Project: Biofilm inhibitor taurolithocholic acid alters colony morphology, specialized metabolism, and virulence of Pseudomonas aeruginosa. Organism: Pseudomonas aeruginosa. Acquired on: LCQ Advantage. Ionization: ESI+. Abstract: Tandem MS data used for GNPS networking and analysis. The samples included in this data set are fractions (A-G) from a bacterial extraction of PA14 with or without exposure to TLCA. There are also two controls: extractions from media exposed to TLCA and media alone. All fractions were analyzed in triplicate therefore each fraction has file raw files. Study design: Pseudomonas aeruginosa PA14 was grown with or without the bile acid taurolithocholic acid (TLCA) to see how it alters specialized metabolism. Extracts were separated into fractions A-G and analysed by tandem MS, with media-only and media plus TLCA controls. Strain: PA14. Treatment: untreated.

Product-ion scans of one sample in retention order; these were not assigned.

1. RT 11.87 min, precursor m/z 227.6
# Tall [>30%]
114.0 184.6 198.9 208.8
# Medium [10-30%]
67.0 96.8 120.7 168.6 182.1 191.0 192.9 195.1 210.7 214.0
# Short [<10%]
134.9 142.4 164.7 197.1 227.8

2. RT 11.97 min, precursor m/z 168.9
# Tall [>30%]
136.6 150.7
# Medium [10-30%]
106.6 122.9 154.7
# Short [<10%]
84.0 108.9 124.9 126.7 131.8 132.9

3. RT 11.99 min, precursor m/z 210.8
# Tall [>30%]
148.9 192.6
# Medium [10-30%]
118.8 126.5 135.0 182.9
# Short [<10%]
104.8 109.2 130.5 141.0 145.6 148.1 174.7 175.8 179.2 195.4 208.5

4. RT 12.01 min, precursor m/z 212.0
# Tall [>30%]
104.9 148.9
# Medium [10-30%]
108.8 146.9 150.7 164.9 179.8 192.9 195.1 211.9
# Short [<10%]
121.2 136.6 141.1 150.0 189.6

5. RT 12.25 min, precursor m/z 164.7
# Tall [>30%]
95.1 102.7 131.6 132.8 133.7 149.4 150.4
# Medium [10-30%]
104.8 137.0 145.9 147.0
# Short [<10%]
105.8 107.0 120.2 123.0 147.9 164.7

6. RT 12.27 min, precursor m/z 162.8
# Tall [>30%]
106.4 117.0 130.7 144.7
# Medium [10-30%]
72.6 120.6 129.0 129.8 134.9
# Short [<10%]
86.8 88.9 104.8 117.9 126.8 133.0 148.6 162.5

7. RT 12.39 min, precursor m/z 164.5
# Tall [>30%]
131.6 132.8 133.7 149.4 164.1
# Medium [10-30%]
73.0 117.7 146.9 150.1
# Short [<10%]
94.8 107.1 120.8 122.3

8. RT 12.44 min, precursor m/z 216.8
# Tall [>30%]
184.0 187.3 198.4 199.2
# Medium [10-30%]
80.8 100.8 112.8 127.9 159.6
# Short [<10%]
109.2 110.3 148.9 188.6

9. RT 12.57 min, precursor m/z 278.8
# Tall [>30%]
204.7
# Medium [10-30%]
148.9 222.3 257.1 261.8
# Short [<10%]
251.3 260.6 263.7 264.6 278.6

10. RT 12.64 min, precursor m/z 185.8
# Tall [>30%]
148.6 166.8 168.7
# Medium [10-30%]
84.9 113.9 127.0 134.8 140.1 152.7 170.5
# Short [<10%]
100.5 122.9 124.4 126.1 144.2 151.1 153.5 175.6

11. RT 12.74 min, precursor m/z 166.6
# Tall [>30%]
134.6 152.5
# Medium [10-30%]
111.0 119.9 121.0 148.9 151.7 166.6
# Short [<10%]
107.0 124.4 130.9 133.6 137.9 140.5 163.7

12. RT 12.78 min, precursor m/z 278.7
# Tall [>30%]
204.6
# Medium [10-30%]
149.1 270.5
# Short [<10%]
119.9 162.9 167.0 232.1 232.8 234.8 250.2 264.3

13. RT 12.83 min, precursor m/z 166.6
# Tall [>30%]
134.8 148.6 152.6
# Medium [10-30%]
104.8 151.9
# Short [<10%]
120.8 130.8 133.9 137.4 162.6 166.6

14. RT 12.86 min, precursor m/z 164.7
# Tall [>30%]
117.8 120.4 132.7 146.8 149.8
# Medium [10-30%]
106.0 107.6 118.8 121.7 122.8 131.8 145.7 150.7
# Short [<10%]
133.8

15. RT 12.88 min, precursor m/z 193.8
# Tall [>30%]
86.9 122.7 132.8 134.7 148.9 151.1 174.9 176.6 179.7
# Medium [10-30%]
58.9 105.0 158.9 161.5 165.1 175.7 193.8
# Short [<10%]
116.8 137.1

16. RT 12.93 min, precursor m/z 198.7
# Tall [>30%]
162.6 166.7 180.9
# Medium [10-30%]
66.6 68.6 110.7 120.9 124.6 152.8 156.7 164.8 165.7 179.7 183.5 184.7
# Short [<10%]
122.8 138.7 144.8 151.9 198.6

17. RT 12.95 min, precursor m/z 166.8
# Tall [>30%]
134.7 152.6
# Medium [10-30%]
119.9 148.4 166.6
# Short [<10%]
70.6 104.7 108.5 121.2 133.8 139.0 149.0

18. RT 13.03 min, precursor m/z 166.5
# Tall [>30%]
134.7 152.5
# Medium [10-30%]
148.6 151.5 166.6
# Short [<10%]
92.6 104.8 106.8 108.9 119.8 120.9 121.8 122.7 132.6 138.9

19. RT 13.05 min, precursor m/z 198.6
# Tall [>30%]
162.9 166.8 179.7 184.4
# Medium [10-30%]
150.9 170.8 180.8 183.5
# Short [<10%]
110.9 122.9 147.6 189.1

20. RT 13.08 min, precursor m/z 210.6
# Tall [>30%]
148.9 192.8
# Short [<10%]
84.6 135.0 141.7 151.4 154.8 182.8 195.6

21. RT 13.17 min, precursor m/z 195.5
# Tall [>30%]
88.5 162.8 163.7 167.0 176.9 180.4
# Medium [10-30%]
72.8 94.9 137.8 149.0 150.5 164.8 178.0 192.7
# Short [<10%]
117.8 138.9 168.6

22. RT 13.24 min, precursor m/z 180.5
# Tall [>30%]
162.8
# Medium [10-30%]
145.0 166.7
# Short [<10%]
68.7 107.0 119.0 133.7 148.7 152.9 161.6 165.3 171.5 180.6

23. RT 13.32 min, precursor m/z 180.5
# Tall [>30%]
162.8
# Medium [10-30%]
90.7 98.5 104.9 134.5 148.7
# Short [<10%]
80.9 122.8

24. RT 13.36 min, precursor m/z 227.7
# Tall [>30%]
208.4 209.1 210.7
# Medium [10-30%]
181.9
# Short [<10%]
70.8 90.8 112.5 113.9 123.6 177.0 181.2 189.0 190.9 192.7 212.2 219.7

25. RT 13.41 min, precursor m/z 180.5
# Tall [>30%]
162.7
# Medium [10-30%]
99.0 122.8 134.0 134.9 148.5 152.6 162.1 180.5
# Short [<10%]
138.6 165.3 166.6

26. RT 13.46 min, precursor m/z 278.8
# Tall [>30%]
149.0 204.7 250.6 264.5
# Medium [10-30%]
180.9 222.7 266.7
# Short [<10%]
154.9 192.9 206.9 220.4 224.8 268.5

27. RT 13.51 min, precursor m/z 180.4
# Tall [>30%]
122.9 148.1 162.7
# Medium [10-30%]
161.0 162.0
# Short [<10%]
95.0 103.0 104.5 154.9 180.6

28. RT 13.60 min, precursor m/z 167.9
# Tall [>30%]
134.6 148.8 152.7
# Medium [10-30%]
104.9 121.1 122.7 150.2 150.8
# Short [<10%]
93.9 107.1 131.1 135.8 138.7 151.9

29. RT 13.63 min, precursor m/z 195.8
# Tall [>30%]
163.7
# Medium [10-30%]
88.6 132.9 149.2 176.9 181.2
# Short [<10%]
150.7 179.6 181.9

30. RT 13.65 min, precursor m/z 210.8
# Tall [>30%]
148.9
# Medium [10-30%]
174.8 192.7 211.0
# Short [<10%]
69.0 105.0 111.0 125.2 151.0 153.2 166.7 177.5 180.7 193.8 196.5
